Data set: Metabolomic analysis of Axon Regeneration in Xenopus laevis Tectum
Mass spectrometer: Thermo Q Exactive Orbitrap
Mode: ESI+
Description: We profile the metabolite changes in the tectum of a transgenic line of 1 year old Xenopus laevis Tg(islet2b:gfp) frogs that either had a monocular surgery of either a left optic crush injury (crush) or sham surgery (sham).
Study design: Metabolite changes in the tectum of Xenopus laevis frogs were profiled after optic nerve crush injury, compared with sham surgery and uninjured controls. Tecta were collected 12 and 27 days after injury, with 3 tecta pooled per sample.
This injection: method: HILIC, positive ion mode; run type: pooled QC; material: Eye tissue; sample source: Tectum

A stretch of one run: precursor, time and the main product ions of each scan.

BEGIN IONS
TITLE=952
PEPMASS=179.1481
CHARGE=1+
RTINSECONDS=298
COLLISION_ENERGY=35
91.1134 100
138.1216 36
74.0871 4
END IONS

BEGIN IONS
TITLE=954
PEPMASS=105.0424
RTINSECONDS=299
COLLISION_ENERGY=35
61.0847 100
60.0814 74
59.0691 9
64.0163 9
END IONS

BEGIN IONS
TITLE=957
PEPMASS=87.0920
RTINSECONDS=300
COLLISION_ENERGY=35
87.0919 100
62.0420 67
62.0508 62
62.9930 61
END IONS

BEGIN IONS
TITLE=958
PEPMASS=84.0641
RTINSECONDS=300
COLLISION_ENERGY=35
84.0641 100
62.0130 55
62.0525 55
END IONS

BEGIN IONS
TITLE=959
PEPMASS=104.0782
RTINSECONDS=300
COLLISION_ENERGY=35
60.0814 100
58.0657 9
END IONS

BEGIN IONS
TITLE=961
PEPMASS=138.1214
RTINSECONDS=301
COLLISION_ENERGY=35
91.1135 100
74.0871 7
96.9220 5
138.1218 4
END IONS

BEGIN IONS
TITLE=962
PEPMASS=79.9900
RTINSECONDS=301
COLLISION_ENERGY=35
62.0640 100
75.0718 99
70.5995 98
52.2691 91
58.2359 83
50.4788 82
57.1477 79
68.0217 79
55.2370 78
END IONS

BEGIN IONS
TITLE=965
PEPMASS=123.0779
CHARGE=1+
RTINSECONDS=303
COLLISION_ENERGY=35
82.0529 100
54.9504 32
93.8695 25
93.9977 25
54.9745 22
END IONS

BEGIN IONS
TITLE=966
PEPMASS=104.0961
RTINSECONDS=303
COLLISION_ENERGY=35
60.0814 100
58.0657 10
END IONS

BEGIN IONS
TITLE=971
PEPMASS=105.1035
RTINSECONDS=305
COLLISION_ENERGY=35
61.0847 100
60.0814 70
64.0163 13
59.0691 8
END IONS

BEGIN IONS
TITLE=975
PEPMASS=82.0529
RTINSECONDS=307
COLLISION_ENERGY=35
70.6059 100
77.3983 99
62.0433 86
73.0045 81
57.3484 81
52.7502 78
52.7191 74
END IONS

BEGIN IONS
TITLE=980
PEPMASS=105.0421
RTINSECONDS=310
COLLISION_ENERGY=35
61.0847 100
60.0814 68
64.0163 24
61.0784 14
59.0691 9
END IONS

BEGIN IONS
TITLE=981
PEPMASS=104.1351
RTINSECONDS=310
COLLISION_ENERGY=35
60.0814 100
58.0657 9
END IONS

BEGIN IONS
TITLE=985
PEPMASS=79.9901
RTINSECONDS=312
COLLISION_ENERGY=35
55.3214 100
64.0375 90
75.3191 88
62.0752 85
58.5527 83
53.9982 79
END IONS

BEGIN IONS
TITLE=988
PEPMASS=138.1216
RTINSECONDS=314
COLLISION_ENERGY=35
91.1135 100
96.9219 12
74.0872 7
138.1217 7
97.0762 4
131.0420 3
85.0034 3
93.9109 3
101.1263 3
END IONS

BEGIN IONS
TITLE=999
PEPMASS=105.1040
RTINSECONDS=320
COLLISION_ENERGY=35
61.0847 100
60.0814 70
64.0163 58
58.0658 11
END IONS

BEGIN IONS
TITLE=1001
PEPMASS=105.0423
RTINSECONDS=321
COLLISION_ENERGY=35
61.0848 100
60.0814 73
64.0163 37
59.0691 9
END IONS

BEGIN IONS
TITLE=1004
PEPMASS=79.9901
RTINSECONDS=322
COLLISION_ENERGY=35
59.8755 100
72.6779 99
72.4695 99
70.5964 99
73.1884 92
77.2575 91
51.3410 85
53.9561 82
52.5445 77
END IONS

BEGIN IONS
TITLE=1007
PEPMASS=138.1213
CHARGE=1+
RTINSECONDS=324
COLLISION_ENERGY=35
91.1135 100
127.8894 8
110.1116 7
128.8975 7
54.9427 7
131.0533 7
53.9571 6
59.0187 6
END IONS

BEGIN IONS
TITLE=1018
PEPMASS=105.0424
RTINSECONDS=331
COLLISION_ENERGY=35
61.0847 100
60.0814 71
64.0163 26
61.0784 13
58.0658 9
END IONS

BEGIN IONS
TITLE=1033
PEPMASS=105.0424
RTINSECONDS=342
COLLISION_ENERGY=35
61.0847 100
60.0815 59
55.0254 50
55.0136 49
93.9626 48
END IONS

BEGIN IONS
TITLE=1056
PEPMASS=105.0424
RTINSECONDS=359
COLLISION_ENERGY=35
58.0254 100
74.9956 97
61.9238 96
END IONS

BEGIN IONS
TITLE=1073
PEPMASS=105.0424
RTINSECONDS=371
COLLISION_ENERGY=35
68.9178 100
72.9386 100
61.9366 98
76.9505 87
59.8869 84
51.0372 74
END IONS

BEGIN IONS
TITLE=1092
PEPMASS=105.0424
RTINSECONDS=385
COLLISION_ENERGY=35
87.7061 100
85.6945 52
102.9800 36
66.0146 34
56.2454 34
50.3327 34
56.8455 31
END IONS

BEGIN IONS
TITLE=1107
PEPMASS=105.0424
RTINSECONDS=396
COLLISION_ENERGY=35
61.0847 100
60.0814 96
END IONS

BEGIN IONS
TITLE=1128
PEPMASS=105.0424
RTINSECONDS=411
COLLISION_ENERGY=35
61.9313 100
59.0666 96
62.0450 86
64.0892 81
END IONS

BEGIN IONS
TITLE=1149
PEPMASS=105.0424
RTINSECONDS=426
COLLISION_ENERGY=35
102.0231 100
67.0756 95
63.9312 84
62.0814 84
END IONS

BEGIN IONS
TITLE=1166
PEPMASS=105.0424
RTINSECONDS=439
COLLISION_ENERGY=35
94.1313 100
93.9977 95
60.0814 90
61.9055 83
52.0287 78
END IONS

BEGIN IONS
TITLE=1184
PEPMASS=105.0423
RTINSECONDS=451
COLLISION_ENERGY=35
93.9539 100
59.0232 84
65.9101 84
95.9766 81
52.9944 75
93.0175 74
END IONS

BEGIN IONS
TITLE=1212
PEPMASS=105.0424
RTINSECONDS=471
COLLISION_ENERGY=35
93.9643 100
91.8620 78
63.9003 74
55.0101 66
END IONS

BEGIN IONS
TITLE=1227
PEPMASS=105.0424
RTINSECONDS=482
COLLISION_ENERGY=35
61.0847 100
94.0178 97
61.8879 83
80.9848 77
END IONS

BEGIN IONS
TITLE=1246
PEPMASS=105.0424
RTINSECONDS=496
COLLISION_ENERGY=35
91.8625 100
61.0848 93
62.0339 90
77.9400 81
60.0519 80
54.9380 74
74.0220 71
60.8960 71
END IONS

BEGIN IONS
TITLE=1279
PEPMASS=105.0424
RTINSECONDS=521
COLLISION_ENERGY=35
61.0847 100
91.8627 52
60.0814 48
64.0162 46
97.8946 38
81.0453 37
78.1055 37
63.0616 36
END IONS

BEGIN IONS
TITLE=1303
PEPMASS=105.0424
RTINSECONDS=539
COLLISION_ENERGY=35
61.9525 100
69.0174 94
57.0257 92
END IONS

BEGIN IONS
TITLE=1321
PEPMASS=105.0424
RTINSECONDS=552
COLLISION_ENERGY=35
94.0451 100
100.8659 89
51.9504 72
61.9291 72
END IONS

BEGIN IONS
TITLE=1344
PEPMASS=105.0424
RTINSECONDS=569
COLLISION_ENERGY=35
93.9248 100
80.9812 84
84.0966 83
61.0848 82
80.9057 82
END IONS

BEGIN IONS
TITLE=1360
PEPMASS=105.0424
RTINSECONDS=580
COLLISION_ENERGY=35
61.0847 100
91.8622 48
93.9631 39
61.9633 31
END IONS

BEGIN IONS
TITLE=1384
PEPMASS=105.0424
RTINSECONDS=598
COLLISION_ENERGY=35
62.0311 100
62.0801 94
52.0340 85
50.9488 81
END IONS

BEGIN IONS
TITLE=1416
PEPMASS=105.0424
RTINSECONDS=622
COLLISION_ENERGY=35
81.0706 100
91.8631 66
62.0590 60
55.9442 59
END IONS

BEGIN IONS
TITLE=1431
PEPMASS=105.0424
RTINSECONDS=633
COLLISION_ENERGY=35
87.7105 100
87.7073 96
50.9792 66
70.6847 62
94.0820 56
62.1561 53
59.8833 52
77.2994 50
77.7262 50
59.9735 48
53.6553 45
50.2233 45
52.6297 43
51.4124 42
END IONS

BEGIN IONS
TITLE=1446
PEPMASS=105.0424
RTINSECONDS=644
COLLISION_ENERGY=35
87.7000 100
89.5828 35
70.5959 34
94.0729 32
53.2159 30
60.5696 29
61.9470 29
54.9066 29
51.1879 27
54.5657 26
54.6679 26
63.5157 25
52.3437 25
END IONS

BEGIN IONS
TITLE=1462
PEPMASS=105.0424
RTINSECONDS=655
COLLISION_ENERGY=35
64.0163 100
60.0813 83
91.8632 67
61.0848 62
70.9443 56
END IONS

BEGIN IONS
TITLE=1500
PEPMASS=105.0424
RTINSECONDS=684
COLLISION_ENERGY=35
87.7022 100
87.6985 64
84.6286 54
93.8793 49
76.1369 49
62.9328 47
END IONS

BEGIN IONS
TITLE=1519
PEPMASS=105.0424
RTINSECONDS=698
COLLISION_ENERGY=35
91.8622 100
54.9747 88
54.9760 84
58.9886 82
53.9785 73
END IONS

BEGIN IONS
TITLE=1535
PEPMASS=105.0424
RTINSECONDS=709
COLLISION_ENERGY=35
94.0410 100
76.0798 84
62.0436 82
94.9233 81
86.9030 78
93.9769 73
END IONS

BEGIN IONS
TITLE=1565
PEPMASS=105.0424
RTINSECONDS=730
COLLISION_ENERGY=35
87.7045 100
87.7070 89
74.2586 45
57.0472 44
53.7355 36
61.6563 36
64.8192 34
END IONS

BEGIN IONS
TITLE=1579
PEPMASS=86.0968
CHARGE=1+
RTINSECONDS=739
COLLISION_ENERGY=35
86.0968 100
71.0735 71
62.0468 7
53.8981 6
69.0287 6
END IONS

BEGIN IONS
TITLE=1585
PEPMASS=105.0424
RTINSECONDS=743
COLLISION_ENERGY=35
61.0848 100
81.0647 64
91.8636 59
64.9771 58
94.0090 54
53.9760 52
50.0071 44
END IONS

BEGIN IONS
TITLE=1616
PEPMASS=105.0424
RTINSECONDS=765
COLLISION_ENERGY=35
94.0395 100
86.9326 100
93.8576 92
59.0836 83
END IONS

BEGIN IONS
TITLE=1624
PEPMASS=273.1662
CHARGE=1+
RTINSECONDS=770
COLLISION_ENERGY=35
273.1664 100
91.8619 44
262.8287 33
164.0274 30
94.0993 30
70.9728 29
52.0037 28
62.0557 28
77.9007 27
201.8625 27
62.0198 25
108.0530 25
END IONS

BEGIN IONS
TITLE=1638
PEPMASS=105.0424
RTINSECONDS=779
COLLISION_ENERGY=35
61.0848 100
60.0814 77
99.0742 54
64.0822 51
54.0238 50
61.0178 48
62.0352 44
END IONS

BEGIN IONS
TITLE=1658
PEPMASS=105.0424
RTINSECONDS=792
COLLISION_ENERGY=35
61.0847 100
56.9274 46
61.9899 45
62.0468 40
END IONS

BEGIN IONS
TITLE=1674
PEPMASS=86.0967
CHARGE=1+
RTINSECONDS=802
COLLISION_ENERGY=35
86.0967 100
71.0735 66
56.0501 7
61.9416 2
END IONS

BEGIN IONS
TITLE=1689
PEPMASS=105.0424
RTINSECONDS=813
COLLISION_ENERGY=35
61.0847 100
60.0814 69
91.8618 21
62.0471 21
62.0755 18
57.9777 17
94.0232 17
54.9700 16
61.9307 16
END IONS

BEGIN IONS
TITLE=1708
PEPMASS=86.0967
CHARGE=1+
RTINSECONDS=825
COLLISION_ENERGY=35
86.0968 100
71.0735 66
56.0501 5
80.1356 2
62.1771 2
52.5797 2
END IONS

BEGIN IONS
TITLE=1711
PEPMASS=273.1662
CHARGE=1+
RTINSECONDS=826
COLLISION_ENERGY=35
273.1662 100
91.8618 31
248.2407 10
158.9143 9
76.9516 9
147.9670 8
86.9192 8
110.9374 8
108.9569 8
110.8731 7
54.9619 7
END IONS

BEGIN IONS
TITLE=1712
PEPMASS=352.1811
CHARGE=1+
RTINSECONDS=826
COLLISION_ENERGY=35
279.0926 100
74.0969 98
158.8268 40
159.0925 36
201.7860 36
54.9222 36
159.0854 34
86.0189 33
96.0368 32
78.0022 32
112.9884 32
93.9394 31
158.8061 31
62.0424 30
54.9871 28
END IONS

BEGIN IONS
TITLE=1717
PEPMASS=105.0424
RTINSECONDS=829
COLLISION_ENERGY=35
61.0846 100
93.9486 66
91.8618 58
60.0814 55
102.9791 52
END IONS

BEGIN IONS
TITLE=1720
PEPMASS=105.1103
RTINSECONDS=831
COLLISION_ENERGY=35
105.1104 100
87.7027 20
80.2472 7
80.8451 7
83.7393 6
99.0924 6
74.7200 6
58.3499 6
END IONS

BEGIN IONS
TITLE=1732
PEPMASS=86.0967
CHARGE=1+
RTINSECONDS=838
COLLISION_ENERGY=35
86.0968 100
71.0735 75
53.2613 4
70.5679 4
75.7687 4
70.8251 4
END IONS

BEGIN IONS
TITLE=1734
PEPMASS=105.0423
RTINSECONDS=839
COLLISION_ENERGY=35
61.0847 100
60.0814 55
94.0334 42
74.0506 41
81.0378 37
69.9679 37
55.0420 32
51.9133 28
END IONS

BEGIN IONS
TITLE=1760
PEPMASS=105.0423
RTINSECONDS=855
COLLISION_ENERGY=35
60.0813 100
61.0847 94
90.0341 88
69.9031 83
62.0114 80
75.9193 74
END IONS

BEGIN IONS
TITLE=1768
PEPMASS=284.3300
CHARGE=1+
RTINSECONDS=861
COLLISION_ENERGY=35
284.3301 100
60.0814 3
END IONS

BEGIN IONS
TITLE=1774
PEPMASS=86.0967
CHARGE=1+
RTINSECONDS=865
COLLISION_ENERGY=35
86.0967 100
71.0735 64
56.0502 5
END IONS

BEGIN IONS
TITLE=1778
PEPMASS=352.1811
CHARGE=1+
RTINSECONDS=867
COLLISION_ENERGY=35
74.0969 100
279.0923 57
219.0562 17
201.0455 4
91.8625 4
110.9724 3
158.9091 3
152.1351 3
221.9342 3
312.7801 3
191.2290 3
74.0719 3
158.8226 3
196.0048 3
136.9179 3
143.1422 3
100.1088 3
196.1753 2
END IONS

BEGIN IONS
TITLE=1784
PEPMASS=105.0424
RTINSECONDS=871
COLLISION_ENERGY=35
61.0847 100
60.0814 79
78.9111 45
END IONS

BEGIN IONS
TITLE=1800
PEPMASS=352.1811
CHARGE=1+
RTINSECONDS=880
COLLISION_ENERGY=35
74.0969 100
279.0923 94
219.0561 3
END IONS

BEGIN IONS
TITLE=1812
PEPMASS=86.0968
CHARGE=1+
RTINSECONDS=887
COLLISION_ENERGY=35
86.0968 100
71.0735 65
56.0501 6
END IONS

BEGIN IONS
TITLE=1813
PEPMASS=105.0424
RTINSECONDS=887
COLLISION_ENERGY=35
61.0847 100
94.0943 59
54.9475 50
94.0984 49
61.9552 48
END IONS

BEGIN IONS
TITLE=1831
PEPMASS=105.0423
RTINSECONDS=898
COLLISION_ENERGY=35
61.0847 100
94.0905 46
62.0243 44
62.0384 43
93.9853 41
60.0814 34
62.0274 31
END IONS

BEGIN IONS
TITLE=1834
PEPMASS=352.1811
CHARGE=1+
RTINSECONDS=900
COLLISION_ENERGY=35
74.0969 100
279.0924 84
219.0566 13
91.8618 13
247.9541 8
115.9080 7
131.0842 7
247.8255 7
230.7529 6
248.2764 6
65.0816 6
250.0764 6
54.9950 6
62.0143 5
54.0236 5
END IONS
